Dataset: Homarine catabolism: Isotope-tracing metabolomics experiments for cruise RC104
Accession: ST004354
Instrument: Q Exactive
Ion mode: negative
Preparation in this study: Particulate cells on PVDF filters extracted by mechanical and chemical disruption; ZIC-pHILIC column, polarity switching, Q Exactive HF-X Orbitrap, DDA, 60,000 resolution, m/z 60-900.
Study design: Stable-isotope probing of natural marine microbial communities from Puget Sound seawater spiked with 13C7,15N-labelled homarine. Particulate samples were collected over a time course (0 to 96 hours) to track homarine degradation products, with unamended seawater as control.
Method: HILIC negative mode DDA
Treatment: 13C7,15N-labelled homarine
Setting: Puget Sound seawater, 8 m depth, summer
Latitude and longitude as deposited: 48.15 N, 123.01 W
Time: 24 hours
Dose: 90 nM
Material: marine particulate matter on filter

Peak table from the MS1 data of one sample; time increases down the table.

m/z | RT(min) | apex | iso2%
174.9402 | 14.33 | 1.5e4 | -
314.8809 | 14.35 | 3.8e4 | -
305.8741 | 14.35 | 2.5e4 | -
241.8948 | 14.35 | 2.4e4 | -
120.9711 | 14.37 | 1.7e4 | -
94.9917 | 14.39 | 8.2e4 | -
94.9630 | 14.39 | 4.1e4 | -
61.0012 | 14.39 | 3.3e4 | -
215.0093 | 14.41 | 6.5e4 | -
184.0066 | 14.41 | 1.5e4 | -
338.0663 | 14.43 | 1.5e4 | -
119.0238 | 14.45 | 2.6e4 | -
164.0820 | 14.45 | 1.4e4 | -
120.0191 | 14.45 | 1.4e4 | -
95.0602 | 14.45 | 1.2e4 | -
105.0010 | 14.45 | 1.2e4 | -
158.9336 | 14.48 | 9.1e4 | -
149.0082 | 14.48 | 4.7e4 | -
176.9317 | 14.48 | 3.3e4 | -
168.9803 | 14.50 | 6.2e4 | -
61.0359 | 14.63 | 1.0e5 | -
144.0557 | 14.63 | 1.0e5 | -
158.0073 | 14.68 | 9.5e4 | -
123.6765 | 14.77 | 9.3e4 | -
100.9538 | 14.78 | 9.9e4 | -
61.9981 | 14.84 | 9.5e4 | -
63.9995 | 14.88 | 8.0e4 | -
61.0033 | 14.88 | 7.2e4 | -
124.0505 | 14.94 | 1.0e5 | -
215.0094 | 14.96 | 7.5e4 | -
232.8830 | 14.96 | 3.4e4 | -
212.8743 | 14.97 | 6.9e4 | -
211.2792 | 14.99 | 7.1e4 | -
283.6315 | 15.03 | 3.1e4 | -
154.9126 | 15.03 | 2.0e4 | -
154.9647 | 15.04 | 6.2e4 | -
102.0548 | 15.04 | 4.8e4 | -
177.0775 | 15.04 | 3.9e4 | -
412.8445 | 15.04 | 3.6e4 | -
212.1239 | 15.04 | 2.0e4 | -
94.9917 | 15.06 | 7.0e4 | -
173.0084 | 15.06 | 1.7e4 | -
332.8375 | 15.09 | 2.3e4 | -
284.2675 | 15.09 | 1.7e4 | -
336.8588 | 15.13 | 5.6e4 | -
352.8237 | 15.13 | 4.2e4 | -
450.7914 | 15.13 | 3.9e4 | -
149.0082 | 15.13 | 2.1e4 | -
165.0396 | 15.13 | 1.3e4 | -
129.0182 | 15.13 | 1.2e4 | -
254.8562 | 15.15 | 7.1e4 | -
121.0283 | 15.15 | 3.3e4 | -
374.8056 | 15.15 | 2.8e4 | -
358.8407 | 15.15 | 1.5e4 | -
138.9364 | 15.15 | 1.3e4 | -
192.9093 | 15.17 | 1.0e5 | -
238.8912 | 15.17 | 5.2e4 | -
288.8319 | 15.17 | 2.3e4 | -
472.7732 | 15.17 | 1.7e4 | -
95.9789 | 15.19 | 5.5e4 | -
175.0241 | 15.19 | 3.4e4 | -
294.8488 | 15.19 | 3.3e4 | -
132.8668 | 15.19 | 2.9e4 | -
238.8785 | 15.19 | 1.9e4 | -
128.0342 | 15.19 | 1.6e4 | -
312.8471 | 15.19 | 1.4e4 | -
430.7633 | 15.19 | 1.3e4 | -
176.9318 | 15.22 | 3.8e4 | -
260.8733 | 15.22 | 2.3e4 | -
396.7877 | 15.22 | 1.6e4 | -
98.9656 | 15.24 | 1.1e5 | -
158.9336 | 15.24 | 9.5e4 | -
258.8817 | 15.24 | 6.3e4 | -
90.0085 | 15.24 | 3.8e4 | -
210.9075 | 15.24 | 2.5e4 | -
120.0191 | 15.24 | 2.1e4 | -
134.8637 | 15.24 | 1.6e4 | -
129.0910 | 15.27 | 2.7e4 | -
358.8291 | 15.27 | 2.3e4 | -
94.0034 | 15.27 | 1.7e4 | -
63.9913 | 15.27 | 1.6e4 | -
92.0322 | 15.27 | 1.5e4 | -
328.8244 | 15.27 | 1.3e4 | -
113.0344 | 15.29 | 2.6e4 | -
76.9868 | 15.29 | 1.9e4 | -
360.8207 | 15.29 | 1.2e4 | -
211.2791 | 15.31 | 4.8e4 | -
69.0081 | 15.31 | 1.6e4 | -
116.0341 | 15.31 | 1.6e4 | -
184.0621 | 15.31 | 1.5e4 | -
125.8991 | 15.31 | 1.5e4 | -
203.0931 | 15.31 | 1.4e4 | -
61.0005 | 15.33 | 9.0e4 | -
131.0352 | 15.33 | 6.8e4 | -
226.8852 | 15.33 | 4.9e4 | -
292.8575 | 15.33 | 3.4e4 | -
242.9041 | 15.33 | 2.1e4 | -
61.0167 | 15.33 | 2.0e4 | -
174.9077 | 15.33 | 1.5e4 | -
115.0501 | 15.35 | 1.5e4 | -
290.8933 | 15.35 | 1.4e4 | -
210.0778 | 15.35 | 1.3e4 | -
364.8460 | 15.38 | 1.3e4 | -
114.9005 | 15.39 | 1.4e4 | -
84.0442 | 15.39 | 1.3e4 | -
240.8801 | 15.39 | 1.3e4 | -
61.0168 | 15.44 | 1.3e4 | -
256.2361 | 15.47 | 1.7e4 | -
192.9094 | 15.49 | 9.3e4 | -
144.9445 | 15.49 | 2.8e4 | -
128.9669 | 15.49 | 1.3e4 | -
125.0345 | 15.51 | 4.8e4 | -
224.9057 | 15.51 | 3.7e4 | -
104.0242 | 15.51 | 2.1e4 | -
94.0034 | 15.51 | 1.9e4 | -
137.0458 | 15.51 | 1.2e4 | -
131.0351 | 15.53 | 7.0e4 | -
61.1150 | 15.53 | 6.1e4 | -
90.0085 | 15.53 | 3.5e4 | -
144.0557 | 15.53 | 3.1e4 | -
121.0283 | 15.53 | 2.8e4 | -
187.0617 | 15.53 | 2.2e4 | -
165.0773 | 15.53 | 2.0e4 | -
184.9373 | 15.53 | 1.8e4 | -
225.0888 | 15.53 | 1.3e4 | -
147.0302 | 15.56 | 1.9e4 | -
132.0192 | 15.56 | 1.4e4 | -
150.9615 | 15.56 | 1.3e4 | -
157.0108 | 15.57 | 1.4e4 | -
106.9424 | 15.59 | 1.5e4 | -
156.0557 | 15.59 | 1.4e4 | -
158.9554 | 15.59 | 1.3e4 | -
146.9649 | 15.62 | 6.3e4 | -
94.9125 | 15.62 | 1.5e4 | -
212.1239 | 15.64 | 1.6e4 | -
135.0301 | 15.64 | 1.6e4 | -
61.0006 | 15.66 | 1.1e5 | -
294.8769 | 15.66 | 1.4e4 | -
324.8537 | 15.69 | 2.8e4 | -
270.8756 | 15.69 | 2.0e4 | -
84.0190 | 15.69 | 1.6e4 | -
174.0776 | 15.69 | 1.4e4 | -
117.0909 | 15.69 | 1.3e4 | -
193.0724 | 15.69 | 1.3e4 | -
212.1325 | 15.71 | 3.1e4 | -
162.8925 | 15.71 | 1.8e4 | -
184.0067 | 15.71 | 1.7e4 | -
276.8799 | 15.71 | 1.5e4 | -
157.0108 | 15.71 | 1.5e4 | -
424.8013 | 15.71 | 1.5e4 | -
131.0351 | 15.73 | 5.8e4 | -
172.9570 | 15.73 | 2.3e4 | -
94.9630 | 15.76 | 4.3e4 | -
240.8705 | 15.76 | 1.6e4 | -
151.0503 | 15.76 | 1.2e4 | -
61.0142 | 15.78 | 1.5e4 | -
249.8837 | 15.82 | 1.5e4 | -
192.9094 | 15.84 | 7.5e4 | -
90.9323 | 15.84 | 2.0e4 | -
160.9351 | 15.86 | 1.4e4 | -
380.8526 | 15.86 | 1.2e4 | -
303.8616 | 15.89 | 1.4e4 | -
61.1149 | 15.91 | 7.0e4 | -
211.2794 | 15.91 | 4.2e4 | -
238.8884 | 15.91 | 3.1e4 | -
61.0167 | 15.91 | 2.9e4 | -
194.9518 | 15.91 | 1.3e4 | -
113.0344 | 15.93 | 2.8e4 | -
212.0253 | 15.93 | 1.8e4 | -
112.0392 | 15.95 | 2.3e4 | -
94.0034 | 15.95 | 2.0e4 | -
67.0289 | 15.95 | 1.8e4 | -
76.9867 | 15.95 | 1.8e4 | -
135.0665 | 15.95 | 1.8e4 | -
84.0271 | 15.95 | 1.6e4 | -
184.0621 | 15.95 | 1.6e4 | -
160.0619 | 15.95 | 1.3e4 | -
174.0776 | 15.95 | 1.2e4 | -
93.0081 | 15.98 | 4.0e4 | -
98.9478 | 15.98 | 2.1e4 | -
76.0027 | 15.98 | 1.5e4 | -
118.0399 | 16.00 | 7.0e4 | -
180.9573 | 16.00 | 5.2e4 | -
166.0613 | 16.00 | 2.0e4 | -
228.0885 | 16.00 | 1.8e4 | -
185.0825 | 16.00 | 1.8e4 | -
335.8513 | 16.00 | 1.4e4 | -
174.0664 | 16.00 | 1.4e4 | -
149.0540 | 16.00 | 1.2e4 | -
131.0352 | 16.02 | 7.8e4 | -
183.0669 | 16.02 | 1.3e4 | -
191.0567 | 16.04 | 1.4e4 | -
103.9977 | 16.06 | 8.8e4 | -
230.1043 | 16.06 | 1.3e4 | -
118.0035 | 16.06 | 1.2e4 | -
382.8169 | 16.06 | 1.2e4 | -
115.0289 | 16.08 | 1.4e4 | -
178.9331 | 16.08 | 1.3e4 | -
117.0446 | 16.08 | 1.3e4 | -
92.0322 | 16.13 | 1.5e4 | -
